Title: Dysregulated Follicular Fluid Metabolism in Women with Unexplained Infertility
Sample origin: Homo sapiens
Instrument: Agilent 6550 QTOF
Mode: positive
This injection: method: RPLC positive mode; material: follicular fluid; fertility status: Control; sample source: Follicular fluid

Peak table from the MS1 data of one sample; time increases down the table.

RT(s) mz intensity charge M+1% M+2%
344 312.211 1.9e4 - - -
347 387.176 1.3e6 1 21 3
347 368.082 4.2e5 1 16 4
347 105.068 3.5e5 1 7 -
347 404.202 2.1e5 1 22 4
347 121.063 3.8e4 - - -
347 267.119 3.5e4 1 16 -
347 281.098 1.8e4 1 18 -
351 432.233 1.3e6 1 25 4
351 388.251 1.5e5 1 15 -
351 122.095 9.3e4 - - -
351 393.205 8.6e4 1 18 -
351 418.217 8.3e4 1 24 -
351 377.210 5.1e4 1 18 6
351 371.223 4.9e4 1 25 -
351 372.254 3.9e4 1 19 -
351 311.182 3.1e4 - - -
351 355.228 2.1e4 - - -
353 218.208 1.3e5 1 13 -
353 294.156 3.6e4 1 23 -
353 142.999 3.0e4 - - -
356 359.199 2.5e4 1 20 -
356 177.086 2.3e4 - - -
356 269.134 1.8e4 - - -
360 130.157 9.9e5 1 8 -
360 225.088 1.2e5 1 16 -
360 391.225 4.0e4 1 20 -
360 323.142 3.6e4 - - -
360 197.093 3.3e4 1 17 -
360 346.218 3.3e4 - - -
360 300.212 3.0e4 - - -
360 386.269 2.4e4 - - -
360 142.120 2.4e4 - - -
363 430.239 2.6e5 1 21 -
363 109.100 1.1e5 1 10 -
363 302.228 7.1e4 1 20 -
363 347.217 5.0e4 1 22 -
363 483.300 2.6e4 1 27 -
363 402.266 2.3e4 1 20 -
363 173.072 2.0e4 - - -
367 288.213 2.9e5 - - -
367 529.378 8.2e4 1 28 -
367 265.192 6.8e4 2 30 -
367 253.175 3.9e4 1 15 -
367 315.200 2.8e4 2 36 -
367 521.250 2.2e4 - - -
367 358.253 2.1e4 1 22 -
367 516.295 2.1e4 1 33 -
367 565.354 1.9e4 - - -
367 420.232 1.7e4 - - -
370 314.229 3.1e5 1 17 -
370 437.230 6.1e4 - - -
370 389.246 6.0e4 1 20 -
370 415.248 4.2e4 - - -
370 416.280 3.4e4 1 19 -
370 421.236 2.6e4 1 23 10
370 197.150 2.1e4 1 16 -
370 629.393 1.8e4 1 37 -
373 246.240 3.8e5 1 14 1
373 140.105 9.4e4 1 8 -
373 283.114 3.9e4 1 16 -
373 491.252 3.3e4 1 31 -
373 108.079 2.1e4 - - -
376 366.068 5.4e6 1 17 4
376 448.227 3.2e4 1 42 -
376 430.295 2.6e4 1 21 -
376 235.130 2.5e4 1 17 -
376 555.357 2.2e4 1 32 -
376 543.031 2.0e4 1 23 58
376 435.249 1.9e4 1 29 -
379 158.152 5.2e5 1 9 -
379 279.090 4.8e5 1 19 -
379 453.339 3.9e5 1 25 4
379 599.384 2.8e5 1 31 6
379 475.320 2.0e5 - - -
379 300.196 8.3e4 2 34 -
379 635.360 6.0e4 1 31 32
379 425.151 5.6e4 1 26 5
379 498.395 4.2e4 1 30 -
379 273.181 3.1e4 1 21 -
379 167.080 3.1e4 - - -
384 209.150 6.8e4 1 14 -
384 271.075 4.1e4 1 17 -
384 560.321 2.8e4 1 29 -
384 565.277 2.3e4 - - -
386 331.223 3.8e6 1 21 -
386 333.236 2.1e5 1 16 2
386 476.304 1.2e5 1 19 -
386 384.767 8.0e4 2 46 -
386 313.212 7.3e4 - - -
386 481.256 4.9e4 - - -
386 328.244 4.7e4 1 21 -
386 353.205 3.8e4 1 22 -
386 271.201 2.6e4 1 23 -
386 459.274 2.5e4 - - -
386 295.201 2.2e4 - - -
389 316.244 2.0e5 - - -
389 325.226 2.2e4 1 28 -
389 699.398 1.9e4 1 36 -
392 228.229 1.3e5 1 15 -
392 289.213 8.0e4 1 20 -
392 474.320 2.2e4 - - -
399 387.187 1.7e5 1 18 3
399 350.168 2.8e4 1 21 34
399 447.285 2.2e4 1 23 -
399 290.265 2.2e4 1 19 -
402 274.271 2.4e6 1 15 1
402 184.167 1.3e5 1 12 -
402 520.327 9.8e4 1 25 5
402 471.301 9.2e4 1 34 7
402 230.245 4.7e4 1 15 -
402 604.347 3.6e4 1 30 -
402 525.282 3.2e4 - - -
402 609.302 2.3e4 1 26 -
402 504.331 1.7e4 - - -
404 277.176 1.1e5 1 18 -
404 235.166 5.6e4 1 16 -
408 566.421 6.5e4 1 33 -
408 281.135 6.1e4 1 20 -
408 588.402 5.2e4 1 32 -
408 846.433 3.8e4 1 53 14
408 474.279 3.8e4 1 31 -
408 342.259 3.6e4 1 22 -
408 494.248 3.6e4 1 32 -
411 460.265 4.1e6 1 26 4
411 415.207 4.0e6 1 23 3
411 119.084 9.1e5 1 9 -
411 432.234 4.9e5 - - -
411 446.249 1.9e5 1 26 5
411 453.162 7.1e4 1 25 9
411 135.078 6.9e4 1 11 -
411 851.388 3.4e4 1 49 16
411 295.113 3.3e4 1 20 -
411 397.196 3.0e4 1 23 -
411 149.094 2.6e4 - - -
411 117.068 2.6e4 - - -
411 107.084 2.3e4 - - -
411 103.053 2.1e4 - - -
414 437.189 6.6e5 1 23 4
414 286.140 1.9e5 1 17 -
414 648.373 3.5e4 1 32 -
414 249.181 2.7e4 1 22 -
418 564.353 7.5e4 1 27 -
418 329.207 6.1e4 1 21 -
418 272.255 3.4e4 1 19 -
418 713.413 2.4e4 1 35 -
418 569.308 2.4e4 - - -
418 490.316 2.2e4 - - -
418 254.244 2.1e4 1 20 -
421 115.052 4.6e4 1 15 -
421 244.260 2.6e4 1 17 -
424 288.286 5.1e5 1 18 2
424 318.296 1.1e5 1 18 -
427 317.242 7.9e5 1 19 2
427 535.029 6.7e4 1 24 14
427 299.232 3.9e4 1 26 -
427 256.260 3.7e4 1 17 -
427 571.316 3.2e4 1 32 -
427 209.127 1.9e4 1 19 -
430 608.378 5.2e4 - - -
430 368.275 4.5e4 1 24 -
430 692.398 3.0e4 1 30 -
430 534.341 2.5e4 - - -
433 315.230 1.1e7 1 30 -
433 297.217 1.6e5 1 20 -
433 414.234 6.2e4 - - -
433 344.275 5.1e4 1 19 -
433 369.177 4.5e4 1 24 -
433 109.063 4.4e4 - - -
433 258.276 4.3e4 1 18 -
433 629.448 4.0e4 1 45 21
433 279.208 3.3e4 1 19 -
433 128.060 2.8e4 - - -
433 378.157 2.4e4 - - -
433 457.220 2.3e4 1 36 -
433 356.274 2.1e4 1 29 -
433 273.217 1.8e4 1 27 -
436 337.210 4.1e4 1 24 -
436 269.205 2.2e4 1 18 -
436 255.207 2.1e4 1 30 -
441 301.138 6.9e5 1 15 2
441 149.021 3.5e5 1 9 1
441 279.156 2.6e5 1 16 -
441 119.048 3.0e4 - - -
441 579.284 3.0e4 1 33 9
441 440.271 2.3e4 1 31 -
441 736.423 2.3e4 1 34 -
441 473.316 2.1e4 1 31 -
444 324.213 2.1e5 1 18 3
444 205.083 9.3e4 1 13 -
444 121.027 3.9e4 1 9 -
444 652.403 3.1e4 - - -
444 578.367 2.8e4 - - -
444 667.230 2.1e4 1 36 36
444 145.099 2.1e4 - - -
447 609.275 2.0e6 1 34 7
454 313.229 5.0e4 1 26 -
454 402.222 2.1e4 - - -
454 291.248 2.0e4 1 20 -
456 302.302 6.6e5 1 20 2
